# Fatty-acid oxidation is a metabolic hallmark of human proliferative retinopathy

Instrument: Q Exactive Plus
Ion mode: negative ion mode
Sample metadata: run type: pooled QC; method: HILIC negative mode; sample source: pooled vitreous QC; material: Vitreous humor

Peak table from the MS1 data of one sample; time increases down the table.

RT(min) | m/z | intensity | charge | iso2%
1.57 | 163.054 | 1.6e5 | - | -
1.58 | 143.035 | 1.2e6 | - | -
1.58 | 130.944 | 8.6e5 | - | -
1.58 | 114.028 | 2.0e5 | - | -
1.58 | 233.078 | 1.7e5 | - | -
1.58 | 130.088 | 2.4e5 | - | -
1.58 | 141.001 | 2.2e5 | - | -
1.59 | 119.035 | 1.2e6 | - | -
1.59 | 83.014 | 2.3e5 | - | -
1.59 | 111.020 | 1.8e6 | - | -
1.59 | 154.948 | 1.1e6 | - | -
1.59 | 119.017 | 6.3e5 | - | -
1.60 | 161.046 | 1.7e6 | - | -
1.60 | 90.986 | 1.2e6 | - | -
1.60 | 125.024 | 1.9e5 | - | -
1.60 | 76.970 | 1.5e6 | - | -
1.60 | 215.005 | 1.6e5 | - | -
1.61 | 94.981 | 1.9e6 | - | -
1.61 | 127.001 | 9.2e5 | - | -
1.61 | 153.017 | 4.6e5 | - | -
1.61 | 220.083 | 1.9e5 | - | -
1.61 | 114.028 | 2.4e5 | - | -
1.62 | 94.981 | 1.8e6 | - | -
1.62 | 119.017 | 6.6e5 | - | -
1.62 | 152.065 | 5.5e5 | 1 | -
1.63 | 175.051 | 1.6e5 | - | -
1.63 | 302.046 | 2.6e5 | - | -
1.63 | 143.035 | 1.9e6 | - | -
1.63 | 212.061 | 3.0e5 | - | -
1.64 | 193.018 | 2.1e5 | - | -
1.65 | 125.024 | 3.2e5 | - | -
1.66 | 123.012 | 1.7e6 | - | -
1.66 | 100.934 | 1.3e6 | - | -
1.66 | 306.058 | 5.3e5 | - | -
1.66 | 90.986 | 1.2e6 | - | -
1.67 | 200.057 | 2.4e5 | - | -
1.67 | 281.036 | 3.9e5 | - | -
1.67 | 131.035 | 1.2e6 | - | -
1.67 | 238.040 | 2.4e5 | - | -
1.68 | 127.001 | 1.0e6 | 1 | -
1.69 | 130.944 | 9.9e5 | - | -
1.69 | 279.039 | 1.1e6 | 1 | -
1.69 | 153.017 | 6.4e5 | - | -
1.69 | 148.991 | 4.1e5 | - | -
1.69 | 423.126 | 2.2e5 | - | -
1.70 | 125.025 | 4.6e5 | - | -
1.70 | 131.035 | 1.9e6 | - | -
1.70 | 100.934 | 1.6e6 | - | -
1.70 | 141.001 | 1.9e5 | - | -
1.70 | 179.048 | 1.6e5 | - | -
1.71 | 87.009 | 9.7e5 | - | -
1.72 | 149.046 | 1.4e6 | - | -
1.72 | 138.020 | 1.8e5 | - | -
1.73 | 111.020 | 1.8e6 | - | -
1.73 | 100.934 | 1.6e6 | - | -
1.73 | 94.981 | 1.5e6 | - | -
1.73 | 217.048 | 9.1e5 | 1 | 38
1.73 | 158.912 | 3.4e5 | - | -
1.73 | 109.996 | 1.9e5 | - | -
1.73 | 85.030 | 1.9e6 | - | -
1.73 | 153.017 | 7.6e5 | 1 | -
1.73 | 183.076 | 3.0e5 | - | -
1.73 | 244.094 | 2.0e5 | - | -
1.74 | 87.009 | 1.2e6 | - | -
1.74 | 212.062 | 3.3e5 | - | -
1.74 | 212.092 | 2.0e5 | - | -
1.74 | 83.014 | 3.7e5 | - | -
1.74 | 181.080 | 1.9e5 | - | -
1.76 | 95.014 | 9.9e5 | - | -
1.76 | 179.048 | 2.7e5 | - | -
1.76 | 163.113 | 2.3e5 | - | -
1.77 | 153.017 | 7.9e5 | - | -
1.77 | 170.119 | 3.3e5 | - | -
1.77 | 141.001 | 2.0e5 | - | -
1.77 | 154.062 | 1.9e5 | - | -
1.77 | 148.991 | 5.1e5 | - | -
1.77 | 83.014 | 4.5e5 | - | -
1.77 | 361.136 | 1.7e5 | - | -
1.78 | 179.063 | 2.9e5 | - | -
1.78 | 245.044 | 1.7e5 | - | -
1.79 | 132.038 | 2.0e5 | - | -
1.79 | 99.045 | 1.7e5 | - | -
1.79 | 125.025 | 8.9e5 | - | -
1.80 | 83.014 | 6.1e5 | - | -
1.80 | 102.028 | 5.7e5 | - | -
1.80 | 130.944 | 8.9e5 | - | -
1.81 | 255.144 | 1.9e5 | - | -
1.81 | 98.036 | 1.6e5 | - | -
1.82 | 94.981 | 1.4e6 | - | -
1.82 | 153.017 | 8.3e5 | - | -
1.82 | 113.026 | 2.8e5 | - | -
1.83 | 369.122 | 4.1e5 | - | -
1.83 | 114.028 | 1.4e6 | - | -
1.83 | 125.025 | 1.2e6 | - | -
1.83 | 309.171 | 2.2e5 | - | -
1.84 | 83.014 | 8.4e5 | - | -
1.84 | 179.045 | 2.4e5 | - | -
1.84 | 90.028 | 1.4e6 | - | -
1.84 | 264.161 | 2.1e5 | - | -
1.85 | 293.176 | 2.0e5 | - | -
1.86 | 164.058 | 2.4e5 | - | -
1.87 | 125.025 | 1.6e6 | - | -
1.87 | 101.934 | 2.8e5 | - | -
1.87 | 130.087 | 2.1e5 | - | -
1.87 | 113.020 | 2.0e5 | - | -
1.88 | 350.183 | 1.9e5 | - | -
1.88 | 179.048 | 7.5e5 | - | -
1.88 | 113.020 | 2.3e5 | - | -
1.90 | 100.156 | 2.5e5 | - | -
1.90 | 385.082 | 1.6e5 | - | -
1.91 | 153.017 | 9.5e5 | - | -
1.91 | 83.014 | 1.5e6 | - | -
1.91 | 212.061 | 2.3e5 | - | -
1.91 | 107.035 | 1.4e6 | - | -
1.92 | 355.107 | 2.2e5 | - | -
1.92 | 88.012 | 1.7e5 | - | -
1.93 | 201.038 | 5.0e5 | - | -
1.93 | 81.035 | 3.9e5 | - | -
1.93 | 212.089 | 2.9e5 | - | -
1.93 | 161.053 | 2.0e5 | - | -
1.94 | 83.014 | 1.7e6 | - | -
1.94 | 179.067 | 4.8e5 | - | -
1.94 | 84.009 | 2.5e5 | - | -
1.94 | 117.019 | 2.3e5 | - | -
1.94 | 280.979 | 2.2e5 | - | -
1.94 | 156.991 | 1.9e5 | - | -
1.94 | 595.138 | 1.9e5 | - | -
1.94 | 243.049 | 1.7e5 | - | -
1.94 | 120.038 | 2.0e6 | - | -
1.94 | 178.979 | 1.7e5 | - | -
1.95 | 179.050 | 1.1e6 | - | -
1.95 | 218.033 | 5.3e5 | - | -
1.95 | 113.029 | 3.6e5 | - | -
1.95 | 119.040 | 3.2e5 | - | -
1.95 | 145.039 | 3.0e5 | - | -
1.95 | 435.297 | 3.4e5 | - | -
1.96 | 119.039 | 3.5e5 | - | -
1.96 | 463.328 | 3.2e5 | - | -
1.96 | 107.035 | 1.9e6 | - | -
1.96 | 144.038 | 1.8e6 | - | -
1.96 | 132.039 | 7.6e5 | - | -
1.96 | 217.037 | 2.7e5 | - | -
1.96 | 241.082 | 2.6e5 | - | -
1.97 | 83.014 | 1.9e6 | - | -
1.97 | 403.082 | 4.0e5 | - | -
1.97 | 517.160 | 3.2e5 | - | -
1.97 | 369.111 | 2.5e5 | - | -
1.97 | 327.182 | 1.9e5 | - | -
1.97 | 179.134 | 1.9e5 | - | -
1.97 | 179.070 | 3.1e5 | - | -
1.97 | 72.993 | 2.9e5 | - | -
1.97 | 564.133 | 2.5e5 | - | -
1.98 | 419.087 | 1.9e5 | - | -
1.98 | 407.436 | 1.7e5 | - | -
1.98 | 163.050 | 4.7e5 | - | -
1.99 | 91.029 | 6.9e5 | - | -
1.99 | 385.071 | 2.6e5 | - | -
1.99 | 73.018 | 2.1e5 | - | -
1.99 | 182.064 | 1.8e5 | - | -
1.99 | 129.020 | 1.8e5 | - | -
2.00 | 115.040 | 8.8e5 | - | -
2.00 | 87.045 | 7.5e5 | - | -
2.00 | 99.045 | 6.5e5 | - | -
2.00 | 150.049 | 5.2e5 | - | -
2.00 | 81.035 | 4.1e5 | - | -
2.00 | 121.039 | 4.0e5 | - | -
2.00 | 88.012 | 2.1e5 | - | -
2.01 | 107.035 | 1.9e6 | - | -
2.01 | 366.110 | 1.7e6 | - | -
2.01 | 563.130 | 1.1e6 | - | -
2.01 | 261.059 | 8.6e5 | - | -
2.01 | 361.125 | 4.2e5 | - | -
2.01 | 264.073 | 1.9e5 | - | -
2.01 | 73.030 | 1.4e6 | - | -
2.01 | 221.012 | 6.5e5 | - | -
2.01 | 242.176 | 6.2e5 | - | -
2.01 | 321.081 | 5.7e5 | - | -
2.01 | 96.017 | 3.2e5 | - | -
2.01 | 311.169 | 1.9e5 | - | -
2.02 | 240.081 | 9.0e5 | - | -
2.02 | 148.991 | 8.1e5 | - | -
2.02 | 171.028 | 3.6e5 | - | -
2.02 | 103.029 | 2.8e5 | - | -
2.02 | 97.029 | 9.7e5 | - | -
2.02 | 212.061 | 2.3e5 | - | -
2.02 | 381.102 | 2.2e5 | - | -
2.02 | 528.998 | 2.1e5 | - | -
2.02 | 239.023 | 6.4e5 | - | -
2.02 | 115.029 | 4.0e5 | - | -
2.02 | 99.009 | 3.8e5 | - | -
2.02 | 73.018 | 1.9e5 | - | -
2.02 | 215.022 | 1.8e5 | - | -
2.03 | 101.021 | 2.7e5 | - | -
2.03 | 255.072 | 1.6e5 | - | -
2.03 | 100.934 | 1.6e6 | - | -
2.03 | 479.054 | 4.1e5 | - | -
2.03 | 309.171 | 2.6e5 | - | -
2.03 | 126.028 | 2.3e5 | - | -
2.03 | 547.169 | 1.7e5 | - | -
2.04 | 269.088 | 1.3e6 | - | -
